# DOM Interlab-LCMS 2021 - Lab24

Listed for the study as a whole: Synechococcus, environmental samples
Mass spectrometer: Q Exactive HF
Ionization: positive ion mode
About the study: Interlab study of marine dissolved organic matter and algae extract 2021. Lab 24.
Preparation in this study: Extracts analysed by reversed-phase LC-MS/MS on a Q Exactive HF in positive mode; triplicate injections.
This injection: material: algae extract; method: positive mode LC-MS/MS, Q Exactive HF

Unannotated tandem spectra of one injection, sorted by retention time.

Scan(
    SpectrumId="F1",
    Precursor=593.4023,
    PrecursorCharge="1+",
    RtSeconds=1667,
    mz_values=np.array([593.4029, 215.0720, 304.1733, 215.0856, 281.1364, 307.9952, 258.7927, 209.0146, 488.3029, 94.9634]),
    intensity_values=np.array([100, 26, 24, 24, 14, 7, 7, 6, 6, 6])
)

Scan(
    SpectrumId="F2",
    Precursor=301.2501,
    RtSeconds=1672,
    mz_values=np.array([301.2498, 255.1563, 290.3567, 158.9644, 219.1897, 227.8904, 234.7777]),
    intensity_values=np.array([100, 98, 61, 59, 57, 57, 57])
)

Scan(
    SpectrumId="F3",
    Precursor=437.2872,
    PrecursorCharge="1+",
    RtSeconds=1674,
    mz_values=np.array([437.2871, 217.0672, 304.1693, 377.2660, 234.8254, 213.1226, 112.1535]),
    intensity_values=np.array([100, 27, 16, 12, 7, 6, 6])
)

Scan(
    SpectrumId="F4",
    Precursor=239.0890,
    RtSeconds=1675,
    mz_values=np.array([239.0901, 219.0807, 219.0909, 114.0005, 75.1013, 69.0481]),
    intensity_values=np.array([100, 11, 11, 8, 6, 6])
)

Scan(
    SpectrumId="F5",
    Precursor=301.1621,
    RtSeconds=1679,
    mz_values=np.array([301.1621, 137.8783, 129.9230, 107.9863, 231.8324]),
    intensity_values=np.array([100, 6, 6, 5, 5])
)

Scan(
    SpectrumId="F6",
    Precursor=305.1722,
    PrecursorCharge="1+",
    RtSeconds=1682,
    mz_values=np.array([305.1729, 216.0578, 216.0707, 117.0700, 169.9532, 175.8372, 276.7597, 130.8770, 112.8939]),
    intensity_values=np.array([100, 19, 10, 6, 5, 5, 5, 5, 4])
)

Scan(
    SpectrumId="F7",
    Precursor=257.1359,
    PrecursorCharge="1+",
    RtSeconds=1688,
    mz_values=np.array([257.1361, 116.8673, 92.8889]),
    intensity_values=np.array([100, 4, 3])
)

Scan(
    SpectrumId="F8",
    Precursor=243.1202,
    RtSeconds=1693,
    mz_values=np.array([243.1206, 110.0254, 178.9897, 204.0444, 60.9099, 56.9999, 89.9227, 174.8280]),
    intensity_values=np.array([100, 5, 5, 5, 4, 4, 4, 4])
)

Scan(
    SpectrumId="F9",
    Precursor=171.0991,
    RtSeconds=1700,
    mz_values=np.array([171.0993, 154.0865, 89.0709, 72.0446, 153.1025, 111.9029, 95.9427]),
    intensity_values=np.array([100, 13, 11, 9, 6, 6, 5])
)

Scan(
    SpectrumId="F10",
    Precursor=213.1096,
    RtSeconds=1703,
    mz_values=np.array([213.1098, 132.9087, 137.9909, 57.0784]),
    intensity_values=np.array([100, 7, 7, 7])
)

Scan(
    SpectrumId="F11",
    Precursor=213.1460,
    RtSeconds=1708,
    mz_values=np.array([213.1462, 188.0025, 91.8940, 61.9595, 56.0119]),
    intensity_values=np.array([100, 3, 3, 2, 2])
)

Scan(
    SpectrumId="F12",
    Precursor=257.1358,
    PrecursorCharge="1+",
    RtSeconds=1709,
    mz_values=np.array([257.1361, 215.9308, 231.0141, 227.9389, 189.1636]),
    intensity_values=np.array([100, 20, 4, 3, 3])
)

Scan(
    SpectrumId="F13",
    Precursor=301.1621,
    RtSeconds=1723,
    mz_values=np.array([301.1623, 201.1628, 138.1546, 227.7528, 255.1569, 63.9228]),
    intensity_values=np.array([100, 7, 7, 6, 6, 6])
)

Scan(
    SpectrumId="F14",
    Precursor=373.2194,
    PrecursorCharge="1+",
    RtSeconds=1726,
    mz_values=np.array([373.2194, 215.7934, 304.1730, 215.7807, 95.8619, 177.1969, 150.0497, 152.9291, 63.0267, 51.9979]),
    intensity_values=np.array([100, 11, 8, 5, 3, 3, 3, 3, 3, 2])
)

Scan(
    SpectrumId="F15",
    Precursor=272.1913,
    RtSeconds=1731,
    mz_values=np.array([272.1913, 80.0849, 109.8836, 163.9411, 123.0504, 80.0822, 79.8916]),
    intensity_values=np.array([100, 5, 5, 5, 4, 4, 4])
)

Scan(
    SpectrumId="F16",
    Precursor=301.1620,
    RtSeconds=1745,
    mz_values=np.array([301.1619, 219.9164, 164.1910, 142.1033, 125.8607]),
    intensity_values=np.array([100, 10, 6, 5, 5])
)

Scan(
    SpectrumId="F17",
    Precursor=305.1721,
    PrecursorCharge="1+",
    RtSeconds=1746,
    mz_values=np.array([305.1726, 137.9985, 261.2815, 176.2122, 75.9256, 56.8997, 65.9020]),
    intensity_values=np.array([100, 6, 6, 6, 5, 5, 4])
)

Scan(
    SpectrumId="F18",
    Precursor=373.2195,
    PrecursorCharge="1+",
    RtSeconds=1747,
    mz_values=np.array([373.2191, 215.7852, 304.1671, 149.8530, 88.0657, 53.9675, 61.9814]),
    intensity_values=np.array([100, 15, 11, 3, 3, 3, 3])
)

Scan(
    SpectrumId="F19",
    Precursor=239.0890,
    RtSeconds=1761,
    mz_values=np.array([239.0901, 219.0809, 147.0454, 176.1090, 199.0196, 102.8907]),
    intensity_values=np.array([100, 16, 8, 7, 7, 7])
)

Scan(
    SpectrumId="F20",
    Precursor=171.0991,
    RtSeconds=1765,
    mz_values=np.array([171.0992, 89.0710, 153.0910, 154.0860, 125.0963, 134.9380, 71.0493, 153.1269, 111.0806, 109.1010]),
    intensity_values=np.array([100, 6, 5, 4, 4, 4, 3, 3, 3, 3])
)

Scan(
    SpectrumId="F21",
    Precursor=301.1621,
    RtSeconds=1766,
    mz_values=np.array([301.1617, 219.9221, 147.8989, 244.7429, 123.8320]),
    intensity_values=np.array([100, 10, 6, 6, 6])
)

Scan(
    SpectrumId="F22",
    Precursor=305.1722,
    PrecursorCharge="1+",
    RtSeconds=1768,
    mz_values=np.array([305.1726, 263.8586, 90.9592, 100.8586]),
    intensity_values=np.array([100, 7, 6, 6])
)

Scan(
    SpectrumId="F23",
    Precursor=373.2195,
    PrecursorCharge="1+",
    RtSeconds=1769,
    mz_values=np.array([373.2198, 217.8297, 304.1642, 245.1522, 123.9573, 79.0487, 55.0324]),
    intensity_values=np.array([100, 11, 6, 4, 4, 3, 3])
)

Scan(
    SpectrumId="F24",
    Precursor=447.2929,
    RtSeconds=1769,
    mz_values=np.array([447.2926, 215.9595, 149.0233, 304.1660, 149.0598, 430.9561, 357.3489, 170.0053, 86.0977, 96.0011]),
    intensity_values=np.array([100, 22, 14, 12, 5, 5, 4, 4, 4, 4])
)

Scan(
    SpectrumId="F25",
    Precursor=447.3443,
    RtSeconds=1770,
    mz_values=np.array([447.3441, 304.1637, 149.0236, 293.7439, 432.7703, 306.7870, 346.7570, 284.7012, 257.1865, 206.0107]),
    intensity_values=np.array([100, 53, 18, 16, 14, 13, 13, 13, 13, 12])
)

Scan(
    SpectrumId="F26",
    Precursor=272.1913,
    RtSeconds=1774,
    mz_values=np.array([272.1913, 219.1344, 266.0338, 168.0565, 157.0538, 183.7991, 66.0735, 123.0862, 51.0719]),
    intensity_values=np.array([100, 11, 5, 5, 5, 4, 4, 4, 4])
)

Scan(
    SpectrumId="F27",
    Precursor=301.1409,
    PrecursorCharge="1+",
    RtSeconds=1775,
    mz_values=np.array([301.1411, 274.8800]),
    intensity_values=np.array([100, 10])
)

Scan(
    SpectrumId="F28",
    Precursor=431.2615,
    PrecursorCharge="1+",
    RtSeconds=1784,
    mz_values=np.array([431.2618, 217.0569, 304.1617, 304.1785, 238.1124, 256.2312, 103.0522, 409.3949, 200.9965, 124.9815]),
    intensity_values=np.array([100, 30, 12, 9, 7, 7, 7, 6, 6, 6])
)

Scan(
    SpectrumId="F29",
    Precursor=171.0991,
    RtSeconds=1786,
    mz_values=np.array([171.0992, 153.0914, 107.0857, 89.0709, 69.0700, 83.0855, 111.0443, 125.0965, 127.0106, 114.9694]),
    intensity_values=np.array([100, 7, 6, 6, 6, 4, 4, 4, 3, 3])
)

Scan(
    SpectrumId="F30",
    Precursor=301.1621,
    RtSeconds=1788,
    mz_values=np.array([301.1624, 96.9864, 170.0038, 141.8264, 106.0390, 166.2149, 61.9551]),
    intensity_values=np.array([100, 6, 6, 6, 6, 6, 5])
)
